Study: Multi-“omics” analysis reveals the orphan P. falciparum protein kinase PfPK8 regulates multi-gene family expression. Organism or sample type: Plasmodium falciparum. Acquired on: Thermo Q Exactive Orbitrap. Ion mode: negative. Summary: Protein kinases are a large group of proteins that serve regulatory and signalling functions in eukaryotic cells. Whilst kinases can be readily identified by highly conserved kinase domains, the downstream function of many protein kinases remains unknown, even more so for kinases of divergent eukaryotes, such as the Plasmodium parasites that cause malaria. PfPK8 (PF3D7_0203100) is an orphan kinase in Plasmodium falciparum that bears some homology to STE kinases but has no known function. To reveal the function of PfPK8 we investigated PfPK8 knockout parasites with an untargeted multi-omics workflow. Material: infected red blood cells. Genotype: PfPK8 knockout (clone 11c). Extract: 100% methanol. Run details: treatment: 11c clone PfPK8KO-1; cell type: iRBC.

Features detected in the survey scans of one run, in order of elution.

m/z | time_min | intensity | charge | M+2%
103.015 | 19.66 | 8.2e4 | - | -
678.500 | 19.67 | 2.6e5 | - | -
144.976 | 19.67 | 1.6e5 | - | -
143.083 | 19.67 | 1.5e5 | - | -
257.151 | 19.67 | 1.4e5 | 1 | -
399.250 | 19.67 | 1.4e5 | 1 | -
213.161 | 19.67 | 1.2e5 | 1 | -
160.949 | 19.67 | 9.2e4 | - | -
98.967 | 19.67 | 6.6e4 | - | -
88.988 | 19.67 | 5.7e4 | - | -
181.072 | 19.69 | 3.1e5 | - | -
241.156 | 19.69 | 1.7e5 | - | -
370.235 | 19.69 | 1.0e5 | - | -
386.238 | 19.72 | 1.0e5 | - | -
89.024 | 19.74 | 2.4e5 | - | -
100.986 | 19.77 | 3.3e5 | - | -
740.499 | 19.77 | 2.6e5 | - | -
489.304 | 19.77 | 1.1e5 | - | -
116.960 | 19.79 | 1.3e5 | - | -
281.108 | 19.82 | 5.0e5 | 1 | 7
112.977 | 19.89 | 2.4e5 | - | -
112.996 | 19.90 | 1.3e5 | - | -
488.309 | 19.92 | 8.8e4 | - | -
184.968 | 19.99 | 7.5e4 | - | -
263.097 | 20.00 | 2.5e5 | - | -
112.994 | 20.00 | 2.3e5 | - | -
96.960 | 20.07 | 5.7e5 | - | -
112.992 | 20.07 | 1.3e5 | - | -
303.091 | 20.07 | 8.5e4 | 1 | -
188.939 | 20.07 | 7.5e4 | - | -
204.913 | 20.07 | 6.9e4 | - | -
112.998 | 20.09 | 7.2e4 | - | -
741.501 | 20.13 | 8.7e4 | 1 | -
89.024 | 20.14 | 2.4e5 | - | -
122.968 | 20.16 | 1.1e5 | - | -
713.474 | 20.21 | 9.4e4 | - | -
473.312 | 20.21 | 5.8e4 | - | -
224.916 | 20.21 | 5.4e4 | - | -
112.978 | 20.28 | 1.7e5 | - | -
112.992 | 20.33 | 1.6e5 | - | -
112.998 | 20.36 | 6.2e4 | - | -
140.978 | 20.38 | 6.4e4 | - | -
96.960 | 20.44 | 5.7e5 | - | -
89.024 | 20.44 | 2.1e5 | - | -
112.994 | 20.44 | 2.0e5 | - | -
112.977 | 20.46 | 1.6e5 | - | -
98.967 | 20.46 | 5.4e4 | - | -
112.995 | 20.56 | 1.9e5 | - | -
96.960 | 20.68 | 5.8e5 | - | -
112.978 | 20.68 | 1.4e5 | - | -
196.976 | 20.68 | 9.9e4 | - | -
112.974 | 20.71 | 1.1e5 | - | -
89.024 | 20.74 | 2.2e5 | - | -
112.993 | 20.76 | 1.7e5 | - | -
94.980 | 20.81 | 1.5e5 | - | -
90.971 | 20.83 | 1.3e5 | - | -
98.967 | 20.83 | 5.4e4 | - | -
216.909 | 20.85 | 8.6e4 | - | -
112.996 | 20.88 | 1.2e5 | - | -
112.977 | 20.90 | 2.2e5 | - | -
89.024 | 20.93 | 2.4e5 | - | -
329.136 | 21.02 | 6.8e4 | 1 | -
96.960 | 21.04 | 5.5e5 | - | -
112.937 | 21.05 | 5.9e4 | - | -
112.994 | 21.07 | 1.9e5 | - | -
112.975 | 21.07 | 1.2e5 | - | -
417.236 | 21.12 | 7.1e4 | 1 | -
239.102 | 21.14 | 1.3e5 | - | -
427.107 | 21.14 | 8.0e4 | - | -
405.127 | 21.15 | 1.3e5 | 1 | -
201.136 | 21.24 | 2.0e5 | 1 | -
238.891 | 21.27 | 2.5e5 | - | -
89.024 | 21.31 | 2.6e5 | - | -
89.024 | 21.41 | 2.6e5 | - | -
112.975 | 21.43 | 9.2e4 | - | -
128.072 | 21.44 | 1.5e5 | 1 | -
96.960 | 21.46 | 5.1e5 | - | -
187.145 | 21.46 | 1.7e5 | 1 | -
249.146 | 21.48 | 4.9e5 | 1 | 1
89.024 | 21.51 | 2.7e5 | - | -
112.977 | 21.51 | 2.0e5 | - | -
96.960 | 21.57 | 5.4e5 | - | -
112.997 | 21.58 | 9.5e4 | - | -
113.989 | 21.71 | 1.9e5 | - | -
152.927 | 21.74 | 7.1e4 | - | -
176.933 | 21.74 | 5.7e4 | - | -
140.966 | 21.77 | 1.5e5 | - | -
176.942 | 21.77 | 7.7e4 | - | -
112.994 | 21.79 | 2.2e5 | - | -
136.949 | 21.79 | 1.0e5 | - | -
132.984 | 21.84 | 5.7e4 | - | -
112.979 | 21.88 | 1.3e5 | - | -
96.960 | 21.91 | 3.8e5 | - | -
205.051 | 21.98 | 6.4e4 | - | -
131.083 | 22.00 | 2.4e5 | 1 | -
189.073 | 22.00 | 1.7e5 | 1 | 14
251.042 | 22.00 | 6.1e4 | - | -
229.066 | 22.00 | 5.8e4 | 1 | 20
96.970 | 22.04 | 5.3e5 | - | -
96.970 | 22.09 | 5.6e5 | - | -
